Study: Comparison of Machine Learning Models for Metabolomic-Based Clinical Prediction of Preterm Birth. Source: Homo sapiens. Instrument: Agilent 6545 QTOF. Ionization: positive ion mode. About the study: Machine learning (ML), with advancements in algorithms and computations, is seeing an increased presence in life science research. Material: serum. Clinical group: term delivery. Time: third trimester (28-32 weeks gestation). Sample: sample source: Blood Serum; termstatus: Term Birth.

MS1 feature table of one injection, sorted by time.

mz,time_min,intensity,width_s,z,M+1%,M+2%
160.991,5.59,3.4e3,4,-,-,-
208.034,5.59,1.4e3,3,-,-,-
213.073,5.59,7.9e2,4,-,-,-
217.989,5.59,7.1e2,4,-,-,-
450.273,5.60,1.9e3,9,-,-,-
329.156,5.60,1.4e3,14,-,-,-
101.059,5.60,7.9e2,8,-,-,-
197.115,5.60,1.7e3,5,-,-,-
231.170,5.60,1.2e3,4,-,-,-
331.150,5.60,1.2e3,3,-,-,-
313.124,5.61,6.4e2,3,-,-,-
312.149,5.62,2.0e3,14,-,-,-
345.187,5.62,1.2e3,9,-,-,-
535.270,5.62,9.7e2,3,-,-,-
281.098,5.62,8.2e2,5,-,-,-
285.166,5.62,3.3e3,3,1,15,-
611.359,5.62,2.1e3,6,-,-,-
237.109,5.62,1.1e3,6,-,-,-
205.083,5.62,9.3e2,9,-,-,-
319.150,5.62,9.0e2,3,-,-,-
213.110,5.63,4.2e3,5,1,9,-
221.078,5.63,1.7e3,4,-,-,-
191.128,5.63,1.1e3,3,-,-,-
217.081,5.63,7.3e2,7,-,-,-
210.101,5.63,3.6e3,3,2,18,-
275.079,5.63,2.4e3,3,1,13,-
271.114,5.63,1.9e3,5,-,-,-
208.130,5.63,1.1e3,8,-,-,-
238.141,5.63,1.0e3,3,-,-,-
235.092,5.63,9.7e2,4,-,-,-
188.000,5.63,8.3e2,4,-,-,-
131.001,5.64,2.8e3,3,-,-,-
135.554,5.64,2.7e3,4,-,-,-
99.080,5.64,1.3e3,3,-,-,-
172.027,5.64,1.2e3,4,-,-,-
292.069,5.64,1.2e3,4,-,-,-
109.101,5.64,6.5e2,7,-,-,-
177.088,5.64,1.3e3,6,-,-,-
337.124,5.64,1.1e3,4,-,-,-
161.064,5.65,6.8e2,4,-,-,-
167.118,5.66,4.2e3,4,1,10,-
186.221,5.66,1.3e3,4,-,-,-
307.150,5.66,7.5e2,6,-,-,-
265.140,5.66,1.3e3,7,-,-,-
419.223,5.66,1.2e3,11,-,-,-
303.119,5.66,7.7e2,4,-,-,-
291.119,5.67,1.1e3,4,-,-,-
235.130,5.67,7.7e2,4,-,-,-
339.140,5.67,6.3e2,5,-,-,-
339.187,5.69,8.2e2,7,-,-,-
128.107,5.69,1.2e3,4,-,-,-
198.148,5.70,2.3e3,3,-,-,-
494.300,5.71,1.6e3,9,-,-,-
655.385,5.71,1.1e3,7,-,-,-
207.158,5.72,2.4e3,3,1,12,-
239.125,5.72,1.4e3,4,-,-,-
423.197,5.72,8.4e2,3,-,-,-
291.115,5.72,7.1e2,4,-,-,-
233.200,5.73,7.6e2,4,-,-,-
333.143,5.73,2.5e3,3,1,20,-
287.145,5.74,2.5e3,9,-,-,-
139.111,5.74,6.3e2,5,-,-,-
192.066,5.74,6.5e2,4,-,-,-
361.201,5.76,1.1e3,7,2,32,-
463.249,5.76,1.1e3,11,-,-,-
365.119,5.76,8.6e2,4,-,-,-
397.145,5.77,4.1e3,5,1,13,-
245.174,5.77,1.6e3,3,-,-,-
538.326,5.77,1.3e3,8,1,20,-
253.140,5.77,1.3e3,5,-,-,-
241.140,5.77,1.1e3,14,-,-,-
244.262,5.77,1.1e3,4,-,-,-
310.200,5.77,7.0e2,6,-,-,-
151.070,5.77,6.6e2,3,-,-,-
155.046,5.78,1.0e3,3,-,-,-
311.109,5.78,7.9e2,5,-,-,-
98.984,5.78,4.3e3,3,-,-,-
355.125,5.78,7.7e2,4,-,-,-
309.225,5.78,6.9e2,7,-,-,-
210.112,5.79,1.4e3,3,-,-,-
343.135,5.80,2.7e3,3,1,12,-
301.161,5.80,1.5e3,10,-,-,-
238.141,5.81,4.1e3,3,1,12,-
198.148,5.81,1.3e3,3,-,-,-
383.213,5.81,8.0e2,7,-,-,-
309.130,5.81,2.4e3,3,1,13,-
242.247,5.82,8.9e2,7,-,-,-
228.120,5.82,4.8e3,4,-,-,-
274.140,5.82,1.1e3,4,-,-,-
291.082,5.82,8.6e2,3,-,-,-
300.215,5.82,7.5e2,4,-,-,-
200.127,5.83,1.4e3,3,-,-,-
249.109,5.83,2.0e3,6,-,-,-
269.099,5.84,2.3e3,5,1,13,-
112.990,5.84,1.2e3,6,-,-,-
251.088,5.84,9.2e2,10,-,-,-
156.050,5.84,6.5e2,6,-,-,-
307.156,5.84,1.4e3,3,-,-,-
136.056,5.84,1.4e3,7,-,-,-
229.076,5.84,1.2e3,4,-,-,-
419.193,5.84,8.9e2,3,-,-,-
206.114,5.84,7.6e2,4,-,-,-
247.085,5.85,3.7e3,3,-,-,-
434.158,5.85,3.4e3,3,1,29,-
191.128,5.85,3.2e3,3,-,-,-
188.000,5.85,2.9e3,5,-,-,-
235.092,5.85,2.4e3,7,1,14,-
405.205,5.85,2.3e3,3,1,18,-
161.064,5.85,2.1e3,7,-,-,-
202.112,5.85,1.8e3,3,2,33,-
218.087,5.85,1.7e3,3,-,-,-
321.122,5.85,1.1e3,3,-,-,-
343.066,5.85,1.1e3,3,-,-,-
291.119,5.85,1.1e3,5,-,-,-
281.097,5.85,1.1e3,4,-,-,-
337.093,5.85,1.0e3,3,-,-,-
291.051,5.85,8.7e2,4,-,-,-
482.189,5.85,4.9e3,3,1,15,-
205.082,5.85,2.9e3,2,1,17,-
71.086,5.85,2.6e3,6,-,-,-
212.097,5.85,1.9e3,3,2,18,-
155.038,5.85,1.7e3,4,-,-,-
425.211,5.85,1.3e3,3,-,-,-
297.171,5.85,1.3e3,3,2,41,-
223.048,5.85,1.2e3,3,-,-,-
86.517,5.85,9.1e2,5,-,-,-
225.109,5.85,8.6e2,6,-,-,-
297.061,5.85,7.9e2,3,-,-,-
324.135,5.85,6.5e2,3,-,-,-
172.028,5.86,4.1e3,6,-,-,-
219.098,5.86,1.3e3,5,-,-,-
290.044,5.86,8.7e2,7,-,-,-
156.067,5.86,7.9e2,6,-,-,-
342.263,5.86,7.1e2,3,-,-,-
267.120,5.87,1.5e3,5,-,-,-
295.114,5.87,1.4e3,4,-,-,-
237.108,5.87,1.2e3,7,-,-,-
581.349,5.87,4.4e3,8,1,22,-
239.088,5.87,4.2e3,10,1,10,-
351.134,5.87,2.1e3,4,1,17,-
203.066,5.87,1.8e3,3,-,-,-
507.275,5.87,9.2e2,11,-,-,-
375.234,5.88,3.6e3,9,-,-,-
263.128,5.88,6.3e2,3,-,-,-
244.263,5.88,9.1e2,3,-,-,-
367.134,5.88,6.9e2,5,-,-,-
239.124,5.89,3.8e3,5,-,-,-
329.192,5.89,1.5e3,6,1,18,-
241.104,5.89,9.0e2,6,-,-,-
194.088,5.89,8.0e2,4,-,-,-
405.227,5.89,7.0e2,5,-,-,-
345.187,5.89,2.1e3,8,-,-,-
283.151,5.90,1.8e3,4,-,-,-
259.151,5.90,1.2e3,4,-,-,-
376.237,5.90,7.1e2,9,-,-,-
265.103,5.90,6.8e2,6,-,-,-
221.114,5.91,4.3e3,4,1,13,-
257.099,5.91,8.8e2,14,-,-,-
305.134,5.92,7.2e2,6,-,-,-
224.161,5.92,6.4e2,4,-,-,-
299.145,5.92,7.5e2,8,-,-,-
551.302,5.93,7.8e2,9,-,-,-
273.166,5.94,3.5e3,3,1,12,-
374.214,5.94,2.6e3,5,-,-,-
343.172,5.94,1.2e3,6,-,-,-
260.101,5.94,7.6e2,3,-,-,-
355.125,5.94,7.4e2,4,-,-,-
625.375,5.94,2.8e3,7,1,28,-
285.167,5.95,4.4e3,4,-,-,-
149.060,5.95,2.7e3,3,-,-,-
211.095,5.95,1.1e3,6,-,-,-
105.033,5.95,8.6e2,4,-,-,-
464.190,5.96,7.2e2,3,-,-,-
289.140,5.97,1.3e3,4,-,-,-
327.176,5.97,7.4e2,5,-,-,-
152.016,5.98,7.5e2,4,-,-,-
195.099,5.98,1.8e3,5,-,-,-
139.111,5.98,1.3e3,4,-,-,-
353.156,5.98,6.5e2,5,-,-,-
333.143,5.99,2.2e3,4,1,22,-
144.138,5.99,2.0e3,3,-,-,-
326.192,5.99,1.8e3,3,1,18,-
420.263,5.99,1.1e3,10,-,-,-
595.328,5.99,7.0e2,7,-,-,-
243.156,6.00,3.2e3,5,1,14,-
262.141,6.00,1.4e3,4,-,-,-
209.078,6.00,9.4e2,4,-,-,-
669.401,6.00,1.6e3,8,-,-,-
125.541,6.00,8.1e2,4,-,-,-
318.130,6.01,1.1e3,3,-,-,-
346.195,6.03,1.3e3,8,-,-,-
295.150,6.03,1.4e3,5,-,-,-
265.187,6.03,1.3e3,3,-,-,-
283.114,6.03,1.3e3,4,-,-,-
242.247,6.04,7.5e2,4,-,-,-
166.123,6.04,7.2e2,3,-,-,-
149.023,6.04,1.1e3,3,-,-,-
271.151,6.05,4.3e3,4,-,-,-
341.156,6.05,1.2e3,6,-,-,-
244.263,6.05,1.1e3,3,-,-,-
181.121,6.05,1.0e3,4,-,-,-
227.089,6.06,6.3e2,4,-,-,-
261.107,6.07,1.3e3,5,-,-,-
352.171,6.07,1.1e3,4,-,-,-
389.213,6.08,9.6e2,7,-,-,-
713.426,6.08,8.8e2,7,-,-,-
167.106,6.08,8.0e2,4,-,-,-
177.148,6.08,7.5e2,4,-,-,-
163.567,6.09,1.8e3,5,-,-,-
111.080,6.09,1.6e3,4,-,-,-
247.154,6.09,1.5e3,5,-,-,-
368.208,6.09,1.4e3,9,-,-,-
291.117,6.09,1.8e3,5,-,-,-
223.093,6.09,1.1e3,5,-,-,-
143.054,6.10,1.3e3,5,-,-,-
313.161,6.10,1.1e3,8,-,-,-
317.192,6.10,8.6e2,4,-,-,-
387.198,6.10,1.1e3,6,-,-,-
257.117,6.10,8.5e2,4,-,-,-
370.153,6.10,7.9e2,6,-,-,-
257.135,6.11,1.0e3,10,-,-,-
315.155,6.11,1.8e3,4,1,19,-
390.221,6.11,1.4e3,8,-,-,-
337.124,6.11,1.2e3,5,-,-,-
369.150,6.12,4.5e3,6,-,-,-
239.088,6.12,3.2e3,3,-,-,-
287.147,6.12,8.5e2,8,-,-,-
245.185,6.12,7.4e2,3,-,-,-
172.133,6.13,1.8e3,3,-,-,-
192.100,6.13,7.2e2,3,-,-,-
390.723,6.13,6.6e2,7,-,-,-
255.120,6.14,1.4e3,4,-,-,-
231.060,6.14,8.1e2,3,-,-,-
508.316,6.15,1.7e3,9,1,17,-
295.114,6.15,8.7e2,6,-,-,-
141.554,6.15,1.7e3,3,-,-,-
185.116,6.15,1.5e3,4,-,-,-
339.176,6.16,1.7e3,6,1,19,-
287.181,6.16,1.7e3,7,-,-,-
433.239,6.16,8.1e2,12,-,-,-
164.107,6.16,7.3e2,4,-,-,-
412.234,6.17,1.2e3,7,2,50,-
293.135,6.18,1.8e3,4,1,20,-
285.094,6.19,2.0e3,4,-,-,-
301.161,6.19,1.3e3,7,-,-,-
208.094,6.19,2.3e3,4,1,14,-
134.546,6.19,1.0e3,4,-,-,-
171.101,6.19,7.3e2,5,-,-,-
265.140,6.20,1.5e3,16,1,17,-
233.076,6.20,1.1e3,4,-,-,-
147.080,6.20,1.0e3,5,-,-,-
211.093,6.21,2.4e3,4,1,11,-
227.059,6.21,7.6e2,4,-,-,-
318.130,6.22,1.8e3,4,-,-,-
434.247,6.22,1.1e3,8,2,51,-
244.263,6.23,1.2e3,4,-,-,-
312.177,6.23,9.4e2,4,-,-,-
477.265,6.23,8.9e2,11,-,-,-
241.140,6.24,9.5e2,6,-,-,-
361.218,6.24,6.5e2,3,-,-,-
249.109,6.24,1.5e3,7,-,-,-
305.134,6.25,1.6e3,5,-,-,-
242.247,6.25,6.7e2,4,-,-,-
221.114,6.26,5.0e3,8,1,10,-
237.109,6.26,3.1e3,5,1,12,-
180.048,6.26,1.1e3,3,-,-,-
456.260,6.27,8.2e2,7,2,48,-
205.131,6.27,6.4e2,4,-,-,-
639.391,6.29,4.0e3,8,1,24,-
144.138,6.29,3.7e3,3,1,10,-
521.291,6.29,7.8e2,11,-,-,-
205.083,6.30,3.1e3,4,-,-,-
355.171,6.30,1.3e3,4,-,-,-
264.156,6.31,1.2e3,4,-,-,-
303.119,6.31,4.2e3,4,-,-,-
281.135,6.31,3.7e3,5,1,13,-
267.119,6.32,3.6e3,4,1,11,-
291.119,6.32,1.1e3,4,-,-,-
321.129,6.32,8.9e2,5,-,-,-
255.120,6.32,4.3e3,4,1,13,-
223.093,6.32,2.0e3,4,-,-,-
233.114,6.32,1.6e3,16,-,-,-
242.174,6.32,1.6e3,4,-,-,-
105.033,6.32,9.6e2,3,-,-,-
285.166,6.33,1.5e3,4,-,-,-
303.083,6.33,8.8e2,4,-,-,-
302.031,6.33,6.9e2,3,-,-,-
341.156,6.34,2.9e3,4,1,16,-
149.059,6.34,8.9e2,4,-,-,-
478.272,6.34,7.1e2,7,-,-,-
261.109,6.35,3.4e3,3,1,13,-
247.093,6.35,1.3e3,4,-,-,-
133.065,6.35,8.3e2,3,-,-,-
179.104,6.35,7.5e2,9,-,-,-
241.104,6.35,6.6e2,5,-,-,-
155.106,6.35,6.3e2,6,-,-,-
683.416,6.35,2.2e3,8,1,29,-
227.126,6.35,9.2e2,14,-,-,-
565.317,6.35,7.5e2,8,-,-,-
363.215,6.35,6.4e2,4,-,-,-
353.203,6.36,1.6e3,9,2,44,-
340.208,6.36,8.3e2,3,-,-,-
279.156,6.37,9.8e2,13,-,-,-
209.114,6.38,3.3e3,13,1,14,-
230.174,6.38,1.8e3,3,-,-,-
299.145,6.38,9.8e2,5,-,-,-
212.164,6.39,2.6e3,3,1,14,-
375.216,6.39,2.1e3,9,2,36,-
609.343,6.39,7.9e2,8,-,-,-
222.146,6.40,3.6e3,8,-,-,-
235.094,6.40,2.0e3,4,-,-,-
197.115,6.40,9.3e2,4,-,-,-
225.110,6.40,8.3e2,5,-,-,-
190.086,6.40,2.1e3,4,-,-,-
130.065,6.41,1.6e3,3,-,-,-
727.442,6.41,9.7e2,9,1,37,-
285.129,6.42,6.3e2,4,-,-,-
169.122,6.43,6.4e2,19,-,-,-
397.229,6.43,2.1e3,8,2,37,-
252.122,6.43,1.1e3,3,-,-,-
342.106,6.43,7.3e2,4,-,-,-
243.156,6.45,4.8e3,5,1,11,-
134.096,6.45,2.2e3,3,-,-,-
144.138,6.45,1.3e3,4,-,-,-
122.096,6.45,1.1e3,6,-,-,-
771.469,6.45,6.4e2,8,-,-,-
293.135,6.45,2.3e3,6,1,13,-
242.247,6.45,6.9e2,4,-,-,-
105.033,6.45,6.6e2,4,-,-,-
420.197,6.45,6.6e2,6,-,-,-
192.107,6.46,2.2e3,14,-,-,-
495.218,6.46,1.3e3,3,-,-,-
249.109,6.46,1.1e3,7,-,-,-
309.130,6.47,2.5e3,4,-,-,-
195.099,6.47,1.2e3,5,-,-,-
151.111,6.47,9.2e2,16,-,-,-
329.156,6.47,7.1e2,8,-,-,-
341.192,6.47,8.1e2,4,-,-,-
246.242,6.48,1.9e3,4,1,15,-
265.104,6.48,6.7e2,10,-,-,-
61.007,6.48,9.2e2,62,-,-,-
91.054,6.48,6.4e2,17,-,-,-
241.104,6.49,1.0e3,5,-,-,-
419.242,6.50,2.1e3,8,2,38,-
244.262,6.51,1.1e3,5,-,-,-
104.038,6.51,8.6e2,15,-,-,-
403.228,6.51,2.0e3,8,-,-,-
478.305,6.51,7.3e2,13,-,-,-
433.275,6.52,3.2e3,9,-,-,-
441.255,6.52,1.4e3,9,2,52,-
216.195,6.52,1.1e3,3,-,-,-
214.143,6.52,7.6e2,4,-,-,-
133.101,6.52,7.1e2,14,-,-,-
302.031,6.53,1.1e3,3,-,-,-
124.551,6.53,7.4e2,16,-,-,-
219.174,6.54,1.4e3,5,1,19,-
159.117,6.54,7.1e2,4,-,-,-
477.302,6.55,3.6e3,12,-,-,-
157.122,6.55,7.5e2,4,-,-,-
139.111,6.55,6.3e2,4,-,-,-
432.255,6.56,3.5e3,5,-,-,-
463.268,6.56,1.4e3,7,2,38,-
219.097,6.56,8.7e2,5,-,-,-
237.145,6.56,3.1e3,9,-,-,-
235.093,6.56,9.5e2,4,-,-,-
291.119,6.57,1.2e3,4,-,-,-
178.099,6.57,1.1e3,3,-,-,-
107.085,6.57,7.7e2,17,-,-,-
121.089,6.58,1.9e3,4,-,-,-
205.122,6.58,1.2e3,4,-,-,-
277.176,6.59,6.6e2,4,-,-,-
566.357,6.59,1.1e3,10,-,-,-
485.281,6.60,9.5e2,7,2,50,-
387.234,6.60,8.8e2,6,-,-,-
149.115,6.60,6.6e2,4,-,-,-
263.124,6.61,1.7e3,7,1,19,-
267.119,6.61,1.9e3,5,-,-,-
224.127,6.62,3.2e3,6,1,15,-
261.169,6.62,2.4e3,3,-,-,-
243.159,6.62,2.3e3,4,1,14,-
171.138,6.62,1.2e3,4,-,-,-
170.575,6.62,1.4e3,4,-,-,-
285.162,6.62,8.9e2,4,-,-,-
157.083,6.62,7.1e2,46,-,-,-
305.134,6.63,2.2e3,4,-,-,-
287.182,6.63,1.2e3,10,-,-,-
150.062,6.63,9.7e2,4,-,-,-
214.143,6.64,8.2e2,4,-,-,-
352.172,6.64,3.9e3,3,1,13,-
331.207,6.64,1.8e3,7,-,-,-
507.295,6.64,7.2e2,7,-,-,-
269.114,6.65,7.7e2,4,-,-,-
609.380,6.66,4.6e3,9,1,27,-
281.135,6.66,1.5e3,4,-,-,-
241.176,6.66,1.0e3,4,-,-,-
654.409,6.67,9.5e2,10,-,-,-
227.125,6.67,9.3e2,3,-,-,-
231.098,6.68,9.3e2,4,-,-,-
311.146,6.68,9.5e2,9,-,-,-
331.150,6.69,1.7e3,4,1,20,-
